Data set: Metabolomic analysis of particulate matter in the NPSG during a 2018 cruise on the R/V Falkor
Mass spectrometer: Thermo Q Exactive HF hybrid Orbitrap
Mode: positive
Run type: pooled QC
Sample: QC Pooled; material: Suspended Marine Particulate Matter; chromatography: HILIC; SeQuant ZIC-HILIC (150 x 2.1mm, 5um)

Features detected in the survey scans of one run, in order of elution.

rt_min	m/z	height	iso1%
11.35	308.991	4.7e4	-
11.35	207.138	4.5e4	-
11.37	236.113	6.9e4	-
11.37	127.112	4.6e4	-
11.38	292.139	5.9e4	-
11.38	396.037	5.2e4	-
11.38	149.060	4.9e4	-
11.40	226.108	5.9e4	-
11.40	190.957	5.4e4	-
11.40	315.181	5.4e4	-
11.40	390.212	4.8e4	-
11.40	285.133	4.4e4	-
11.40	231.123	4.4e4	-
11.41	364.233	1.4e5	-
11.41	151.123	9.8e4	-
11.41	157.980	8.4e4	-
11.41	169.122	8.1e4	-
11.41	121.065	7.4e4	-
11.41	280.176	5.1e4	-
11.41	153.102	4.9e4	-
11.41	226.144	4.8e4	-
11.41	450.271	4.6e4	-
11.41	173.117	4.3e4	-
11.41	119.069	4.3e4	-
11.43	104.108	7.2e4	-
11.43	185.154	4.9e4	-
11.43	222.149	4.6e4	-
11.43	172.116	4.6e4	-
11.44	273.170	4.5e4	-
11.46	115.557	6.5e4	-
11.46	95.049	6.4e4	-
11.46	308.207	4.4e4	-
11.46	149.133	4.4e4	-
11.47	202.180	2.1e5	-
11.47	266.160	6.3e4	-
11.47	439.995	4.7e4	-
11.47	175.112	4.4e4	-
11.47	313.165	4.3e4	-
11.49	183.078	5.2e4	-
11.52	254.999	5.5e4	-
11.52	330.191	4.6e4	-
11.52	267.062	4.4e4	-
11.53	227.082	1.8e5	-
11.53	223.057	6.3e4	-
11.53	397.972	6.3e4	-
11.53	239.164	6.1e4	-
11.53	348.238	5.8e4	-
11.53	222.149	5.5e4	-
11.53	272.186	5.3e4	-
11.53	251.164	4.8e4	-
11.53	167.143	4.5e4	-
11.53	95.546	4.4e4	-
11.55	187.144	7.7e4	-
11.55	113.097	4.6e4	-
11.55	410.239	4.5e4	-
11.55	327.180	4.5e4	-
11.61	316.176	6.2e4	-
11.61	116.119	5.4e4	-
11.62	378.249	6.0e4	-
11.67	202.108	4.4e4	-
11.68	237.987	2.2e5	-
11.68	165.064	1.7e5	-
11.68	131.082	1.5e5	-
11.68	89.072	1.5e5	-
11.68	126.066	1.4e5	-
11.68	113.071	1.1e5	-
11.68	122.072	1.0e5	-
11.68	112.087	7.7e4	-
11.68	166.098	7.6e4	-
11.68	165.114	6.8e4	-
11.68	179.997	6.5e4	-
11.68	173.031	6.0e4	-
11.68	105.044	5.7e4	-
11.68	153.102	5.5e4	-
11.68	100.087	5.4e4	-
11.68	244.191	5.3e4	-
11.68	390.212	5.2e4	-
11.68	112.051	5.2e4	-
11.68	222.024	5.0e4	-
11.70	179.054	1.4e5	-
11.70	183.036	6.7e4	-
11.70	267.977	6.2e4	-
11.70	325.202	5.0e4	-
11.70	83.050	4.4e4	-
11.71	149.117	5.5e4	-
11.71	225.149	5.0e4	-
11.73	140.015	5.0e4	-
11.76	95.050	8.8e4	-
11.76	143.055	6.5e4	-
11.78	115.123	1.6e5	-
11.78	308.171	1.1e5	-
11.78	328.978	9.2e4	-
11.78	160.097	5.6e4	-
11.78	346.186	5.3e4	-
11.79	120.973	3.3e5	-
11.79	219.990	1.6e5	-
11.79	140.082	1.3e5	-
11.79	85.077	1.0e5	-
11.79	420.260	7.4e4	-
11.79	152.082	6.7e4	-
11.79	117.103	6.7e4	-
11.79	177.091	5.8e4	-
11.79	292.139	5.6e4	-
11.79	139.087	4.8e4	-
11.81	332.171	5.7e4	-
11.81	90.056	5.5e4	-
11.81	227.212	5.5e4	-
11.81	229.107	5.0e4	-
11.81	290.269	4.6e4	-
11.82	439.995	4.7e4	-
11.82	178.083	4.4e4	-
11.84	172.116	5.1e4	-
11.88	215.128	1.4e5	-
11.88	167.047	1.3e5	-
11.88	173.993	8.5e4	-
11.88	224.037	5.7e4	-
11.88	112.084	5.3e4	-
11.88	273.170	5.1e4	-
11.88	127.112	5.1e4	-
11.88	261.134	4.9e4	-
11.88	268.155	4.4e4	-
11.88	237.112	4.3e4	-
11.90	94.546	3.3e5	-
11.90	113.060	2.3e5	-
11.90	193.123	1.4e5	-
11.90	232.984	9.1e4	-
11.90	316.212	8.3e4	-
11.90	253.965	7.7e4	-
11.90	306.155	7.4e4	-
11.90	95.049	6.9e4	-
11.90	151.148	5.4e4	-
11.90	220.118	5.0e4	-
11.90	115.557	5.0e4	-
11.90	207.138	4.4e4	-
11.90	258.170	4.4e4	-
11.91	101.060	2.0e5	-
11.91	380.228	1.5e5	-
11.91	93.070	1.2e5	-
11.91	186.113	9.2e4	-
11.91	163.112	6.6e4	-
11.91	259.118	5.4e4	-
11.91	280.176	5.0e4	-
11.91	84.045	4.7e4	-
11.91	238.035	4.5e4	-
11.91	184.105	4.4e4	-
11.93	156.102	9.0e4	-
11.93	376.197	5.4e4	-
11.94	154.123	5.8e4	-
11.94	106.066	4.6e4	-
11.96	106.038	4.9e4	-
11.97	88.076	3.4e5	-
11.97	318.191	2.3e5	-
11.97	260.150	1.3e5	-
11.97	112.062	5.1e4	-
11.99	320.207	1.8e5	-
11.99	152.107	1.0e5	-
11.99	366.213	6.5e4	-
11.99	172.133	6.4e4	-
11.99	245.139	5.2e4	-
11.99	294.155	5.0e4	-
11.99	271.191	4.8e4	-
11.99	251.164	4.7e4	-
12.02	396.037	5.0e4	-
12.03	99.081	1.2e5	-
12.05	404.265	5.2e4	-
12.05	103.087	4.4e4	-
12.06	391.285	5.8e4	-
12.06	244.191	5.7e4	-
12.06	325.202	4.9e4	-
12.06	337.205	4.9e4	-
12.06	335.189	4.3e4	-
12.08	276.181	1.2e5	-
12.08	149.096	9.4e4	-
12.08	95.050	8.3e4	-
12.08	228.160	5.7e4	-
12.08	158.165	5.6e4	-
12.08	140.015	5.1e4	-
12.08	167.143	4.9e4	-
12.08	289.165	4.3e4	-
12.09	102.022	1.2e5	-
12.09	101.026	1.1e5	-
12.09	297.170	6.3e4	-
12.09	192.102	6.0e4	-
12.09	100.087	5.0e4	-
12.09	422.275	4.5e4	-
12.09	330.191	4.3e4	-
12.12	269.035	1.7e5	-
12.12	294.191	7.9e4	-
12.12	137.060	5.7e4	-
12.12	179.143	5.6e4	-
12.12	434.239	4.7e4	-
12.12	186.197	4.5e4	-
12.14	168.066	3.6e5	-
12.14	143.067	7.6e4	-
12.14	183.036	6.7e4	-
12.14	348.238	5.7e4	-
12.14	149.133	5.2e4	-
12.14	247.961	4.9e4	-
12.14	268.155	4.4e4	-
12.15	147.117	6.2e4	-
